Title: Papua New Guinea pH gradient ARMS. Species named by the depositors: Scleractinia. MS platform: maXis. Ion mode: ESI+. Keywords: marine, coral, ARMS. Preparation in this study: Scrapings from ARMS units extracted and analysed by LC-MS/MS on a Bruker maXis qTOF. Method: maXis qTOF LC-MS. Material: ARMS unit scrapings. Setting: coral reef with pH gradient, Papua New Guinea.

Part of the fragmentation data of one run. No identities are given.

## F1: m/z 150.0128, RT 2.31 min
135.1033 100
136.1097 33
90.9763 24
104.0164 22
150.0109 21
132.0005 19
133.0108 16
136.9204 8

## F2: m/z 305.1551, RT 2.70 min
305.1554 100
262.9203 37
165.0156 24
131.0078 23
212.0973 23
280.9319 23
204.0764 22
145.0197 22
155.0346 21
283.0675 20
115.0819 19
234.0482 19
141.1135 18
285.0835 18
220.9319 18
245.8953 18
124.0703 17
144.0101 17

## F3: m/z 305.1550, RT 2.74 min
305.1557 100
163.0224 14
139.0054 13
138.0428 13
171.0260 12
231.9277 12
212.0624 12
166.0218 12
195.0576 11
161.1095 11
189.0371 10
99.0457 10
122.0612 10
229.0995 10
96.0795 10
184.0439 10
107.9913 10
209.8799 9

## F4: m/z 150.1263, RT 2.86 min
134.0949 100
135.1041 100
150.1251 47
119.0719 31
120.0792 28
117.9647 15
104.0103 11
136.0995 11
146.1001 11
121.0891 10
105.0562 9
108.9946 8
135.9533 4

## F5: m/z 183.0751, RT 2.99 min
101.9495 100
163.0248 26
104.0306 24
135.0520 22
107.0090 21
117.0371 20
134.9443 20
140.0468 20
157.0381 19
97.9675 18
126.0409 18
141.9799 18
98.9613 18
116.9727 16
153.1322 16
113.9679 16
85.8769 15
115.9759 15

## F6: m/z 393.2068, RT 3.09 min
393.2077 100
190.0620 10
286.8943 9
293.0316 9
182.9656 9
96.0464 8
134.9250 8
161.0162 8
205.0670 8
110.0756 8
264.0575 8
324.1512 8
187.1103 7
365.9893 7
345.2149 7
198.0712 7
202.0063 7
235.0999 7

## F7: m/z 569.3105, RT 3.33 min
569.3179 100
129.1152 14
297.1484 14
289.0259 13
248.0916 13
321.8770 13
330.8364 13
347.1190 12
416.9323 12
429.0519 12
206.9242 12
376.1956 11
523.2570 11
417.8349 11
230.1164 10
502.9802 10
536.2661 10
345.1492 10

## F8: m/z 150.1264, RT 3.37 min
135.1039 100
134.0958 51
136.1084 17
150.1257 13
120.0817 12
121.0814 9
107.0711 8
129.0586 8
94.0636 8
107.0958 7
119.0721 6
120.0535 5
122.0658 5
92.0441 5
92.9014 5
118.0631 4

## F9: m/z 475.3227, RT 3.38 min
475.3244 100
201.1899 14
298.1542 13
227.1041 12
273.1315 12
363.0904 12
183.0843 11
201.1193 10
242.9615 10
311.0995 10
160.9886 9
353.0094 9
380.1234 9
351.8400 9
170.0413 9
223.0643 9
244.0858 9
413.0074 9

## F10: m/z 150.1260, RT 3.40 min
135.1046 100
134.0954 77
136.1057 41
120.0834 29
150.1273 18
134.9401 13
117.9434 11
106.0624 11
107.0752 10
148.1111 10
54.9935 8
121.0837 8
137.8771 6
119.0678 3

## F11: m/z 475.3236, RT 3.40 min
475.3223 100
246.1204 18
315.9556 18
129.0970 17
346.1294 17
239.0255 17
233.1269 16
164.9187 16
262.0791 15
197.0840 15
267.1391 15
362.3968 15
302.0294 14
372.1684 14
110.0716 13
217.1298 13
351.2094 13
291.1816 13

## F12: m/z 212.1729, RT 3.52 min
152.1410 100
170.1533 62
109.0965 33
150.1295 31
124.1080 30
93.0710 21
128.1398 20
95.0718 19
111.0759 19
107.0844 18
126.1226 17
132.0440 17
95.0892 16
154.1611 16
110.0923 16
132.0669 15
132.9948 15
167.0800 15

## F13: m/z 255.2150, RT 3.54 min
125.0967 100
196.1690 45
114.1032 44
195.1816 32
238.1943 31
154.1180 30
117.9618 22
107.0855 21
114.1212 21
188.9745 21
155.1290 21
183.9120 18
109.1029 17
112.9930 17
155.9158 16
94.0656 15
140.0657 15
95.0894 15

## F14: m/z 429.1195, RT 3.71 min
188.1173 100
427.1247 89
429.1226 68
348.2031 31
189.1211 23
347.1983 14
306.1731 10
190.1237 10
412.0924 8
174.0979 8
334.1980 8
254.0050 8
333.1803 8
142.0465 7
164.0685 6
268.9014 6
384.0730 6
391.1794 6

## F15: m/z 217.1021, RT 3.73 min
160.0844 100
159.0805 74
131.0599 54
146.0782 52
145.0774 47
185.0876 45
173.0926 44
118.0527 43
115.0755 39
199.0275 36
158.0733 35
167.1006 33
211.9816 30
185.0281 30
186.0908 30
132.0640 29
166.0834 29
168.9684 28

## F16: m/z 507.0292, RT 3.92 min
507.0346 100
505.0354 28
380.6543 12
267.0181 12
263.1218 11
265.0173 11
391.1671 10
490.9995 10
162.1037 10
354.8769 10
268.0200 9
252.0088 9
326.1785 8
184.0924 8
245.1217 8
277.1352 8
418.2201 8
170.0799 8

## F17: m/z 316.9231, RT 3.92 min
220.9818 100
299.8997 47
222.9786 44
301.9012 43
170.0571 18
237.9614 18
115.0509 17
274.1152 16
300.9012 15
136.0020 15
180.0456 14
120.0794 13
213.0052 13
155.0692 13
292.9154 13
140.9455 12
206.9206 12
224.0338 12

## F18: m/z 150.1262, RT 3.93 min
135.1039 100
134.0960 70
120.0806 38
150.1239 22
136.1033 13
118.0626 9
122.0989 8
106.0641 8
138.9350 7
107.0731 7
119.9486 6
116.9310 6
136.0740 6
108.0802 6
124.0791 6
148.1108 5
138.0918 5
137.8557 5

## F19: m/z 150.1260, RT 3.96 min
135.1034 100
134.0956 80
136.1087 45
120.0796 22
150.1244 21
121.0829 10
122.0985 9
104.0103 8
107.0814 8
93.0528 8
148.1083 7
106.0047 7
115.0583 6
132.0850 5
135.9393 5
116.9187 5
117.0565 4
118.0620 4

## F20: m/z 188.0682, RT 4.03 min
115.0546 100
142.0623 24
116.0533 17
170.0571 15
100.9723 12
143.0730 10
171.0652 10
140.0541 10
117.0704 9
162.0305 9
156.0698 9
155.0620 9
163.9666 9
141.0563 8
114.9219 8
131.0876 8
117.0582 8
149.1159 8

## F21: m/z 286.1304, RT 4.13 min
144.0802 100
286.1311 84
269.1046 32
169.0806 24
185.0764 21
117.0692 21
259.1384 20
129.0696 19
137.0622 19
209.0328 19
121.0933 18
163.0374 18
182.0591 18
130.9984 17
264.9211 17
130.0634 17
132.9578 17
135.0380 17

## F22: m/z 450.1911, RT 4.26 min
374.1961 100
375.2009 55
450.1957 47
328.1828 24
388.2082 21
389.1588 20
341.2373 20
364.1892 20
168.0952 18
321.9084 18
360.8598 18
305.1429 18
388.0054 18
159.1127 17
105.0665 17
135.0800 17
313.2054 17
337.1518 17

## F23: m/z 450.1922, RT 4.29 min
374.1971 100
450.1945 36
406.1928 27
328.1895 22
375.2004 21
388.1893 20
209.0766 18
304.1914 17
402.2390 16
277.1358 16
173.1122 12
129.0699 12
220.0929 12
334.9246 12
361.1702 12
114.1042 11
305.1606 11
346.1552 11

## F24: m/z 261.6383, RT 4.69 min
107.0869 100
177.0992 94
165.0719 91
236.9498 85
231.1429 79
132.0006 78
154.0056 78
183.0896 71
136.0509 69
157.0958 69
193.0200 69
223.2246 69
198.1077 67
243.0885 66
163.0022 65
211.1044 63
177.0195 62
218.9604 61

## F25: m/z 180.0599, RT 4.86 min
115.0546 100
142.0654 27
170.0530 23
116.0598 16
151.0534 15
134.9433 15
140.0495 12
97.9849 11
103.0525 11
110.9877 10
99.9886 10
125.0519 10
180.0589 9
141.0557 8
170.9634 8
117.8977 7

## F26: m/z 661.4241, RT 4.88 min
661.4258 100
170.0610 15
437.1387 14
501.0605 12
462.6713 11
201.1186 11
132.9830 11
277.0357 11
260.0427 11
462.2005 10
339.1032 10
399.2854 10
142.9942 10
457.5400 10
415.1875 9
599.2626 9
107.9684 9
256.9047 9

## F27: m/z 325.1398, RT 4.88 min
170.0576 100
171.0622 28
142.0589 12
230.0082 11
262.0417 10
115.0529 10
208.0035 9
131.9934 8
146.0734 8
271.0067 8
210.0217 8
195.0935 8
160.0828 7
172.0658 7
212.0444 7
267.1186 7
199.1029 7
245.0248 7

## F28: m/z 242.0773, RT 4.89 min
170.0589 100
115.0539 83
226.0155 50
208.0076 41
142.0627 23
116.0544 16
209.0078 16
143.0645 13
171.0607 12
178.0773 11
131.0850 10
200.0053 9
127.0560 9
120.0836 9
160.9527 9
202.0200 8
203.0169 8
184.0031 8

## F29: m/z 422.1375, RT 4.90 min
224.0665 100
170.0589 45
258.0430 26
276.0547 17
221.0566 15
240.0291 11
242.0803 9
171.0627 8
272.0586 7
290.0712 6
230.0690 5
241.0356 5
225.0702 4
286.0370 4
277.0617 3
382.1511 3

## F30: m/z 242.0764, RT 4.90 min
170.0597 100
226.0157 37
115.0534 36
208.0052 28
142.0672 26
171.0642 16
155.0842 13
143.0873 13
115.0734 11
155.0619 11
214.0141 11
228.0257 11
143.0444 10
116.0574 10
185.0931 10
228.1277 10
129.0697 9
151.9722 9
